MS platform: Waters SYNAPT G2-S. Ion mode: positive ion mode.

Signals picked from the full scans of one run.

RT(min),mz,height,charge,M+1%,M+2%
1.15,210.075,1.7e3,-,-,-
1.15,143.082,1.2e3,-,-,-
1.15,347.154,4.1e2,-,-,-
1.16,233.114,5.1e3,-,-,-
1.16,359.037,4.7e3,-,-,-
1.16,187.108,3.4e3,-,-,-
1.16,224.128,3.1e3,-,-,-
1.16,126.055,1.7e3,-,-,-
1.16,167.032,1.4e3,-,-,-
1.16,208.100,1.4e3,-,-,-
1.16,136.076,1.3e3,-,-,-
1.16,198.124,1.2e3,-,-,-
1.16,282.145,9.3e2,-,-,-
1.16,401.108,6.6e2,-,-,-
1.16,165.055,5.4e2,-,-,-
1.16,146.081,4.6e2,-,-,-
1.16,332.111,4.2e2,-,-,-
1.18,226.155,8.3e3,-,-,-
1.18,199.108,6.5e3,-,-,-
1.18,148.040,6.1e3,-,-,-
1.18,209.129,4.6e3,-,-,-
1.18,258.134,3.8e3,-,-,-
1.18,193.100,3.8e3,-,-,-
1.18,230.139,2.8e3,-,-,-
1.18,432.150,1.1e3,-,-,-
1.18,261.145,9.9e2,-,-,-
1.18,316.137,8.1e2,-,-,-
1.18,437.106,7.8e2,-,-,-
1.18,243.145,5.8e2,-,-,-
1.18,203.049,4.1e2,-,-,-
1.20,157.097,6.9e3,-,-,-
1.20,160.098,6.3e3,-,-,-
1.20,175.108,5.9e3,-,-,-
1.20,115.087,3.4e3,-,-,-
1.20,215.139,3.2e3,-,-,-
1.20,182.081,3.1e3,-,-,-
1.20,382.150,3.0e3,-,-,-
1.20,294.155,2.3e3,1,22,-
1.20,212.053,2.1e3,-,-,-
1.20,158.118,1.7e3,-,-,-
1.20,129.103,1.6e3,-,-,-
1.20,171.113,1.4e3,-,-,-
1.20,124.076,1.3e3,-,-,-
1.20,242.114,1.2e3,-,-,-
1.20,302.067,1.1e3,-,-,-
1.20,449.230,9.1e2,-,-,-
1.20,204.124,8.6e2,-,-,-
1.20,206.118,7.9e2,-,-,-
1.20,139.087,7.1e2,-,-,-
1.20,501.229,5.9e2,-,-,-
1.20,288.102,5.2e2,-,-,-
1.20,572.746,4.9e2,-,-,-
1.20,315.116,4.5e2,-,-,-
1.20,172.060,4.1e2,-,-,-
1.21,198.076,5.9e3,-,-,-
1.21,170.045,5.1e3,-,-,-
1.21,152.057,5.0e3,-,-,-
1.21,169.061,3.7e3,-,-,-
1.21,483.121,3.0e3,-,-,-
1.21,156.113,2.6e3,-,-,-
1.21,399.126,2.5e3,-,-,-
1.21,147.047,1.9e3,-,-,-
1.21,137.060,1.8e3,-,-,-
1.21,327.101,7.0e2,-,-,-
1.21,357.178,6.7e2,-,-,-
1.21,119.017,6.7e2,-,-,-
1.21,278.067,6.6e2,-,-,-
1.21,261.109,5.7e2,-,-,-
1.21,212.129,4.6e2,-,-,-
1.21,264.091,4.3e2,-,-,-
1.21,329.133,4.3e2,-,-,-
1.21,231.159,4.2e2,-,-,-
1.21,177.055,3.9e2,-,-,-
1.23,145.050,5.9e3,-,-,-
1.23,205.053,5.4e3,-,-,-
1.23,265.085,4.9e3,1,18,-
1.23,222.080,4.2e3,-,-,-
1.23,342.082,2.6e3,-,-,-
1.23,343.162,2.5e3,-,-,-
1.23,184.108,2.4e3,-,-,-
1.23,353.085,2.0e3,-,-,-
1.23,240.087,1.6e3,-,-,-
1.23,218.103,1.3e3,-,-,-
1.23,123.045,6.8e2,-,-,-
1.25,221.092,6.9e3,-,-,-
1.25,301.140,4.4e3,1,19,-
1.25,230.114,3.5e3,-,-,-
1.25,137.046,3.2e3,-,-,-
1.25,212.103,2.4e3,-,-,-
1.25,237.124,2.4e3,-,-,-
1.25,265.155,2.3e3,-,-,-
1.25,149.071,1.9e3,-,-,-
1.25,214.108,1.7e3,-,-,-
1.25,280.166,1.4e3,-,-,-
1.25,235.109,9.4e2,-,-,-
1.25,529.225,7.6e2,-,-,-
1.25,284.129,6.3e2,-,-,-
1.25,168.030,5.1e2,-,-,-
1.25,304.103,4.6e2,-,-,-
1.25,299.137,4.1e2,-,-,-
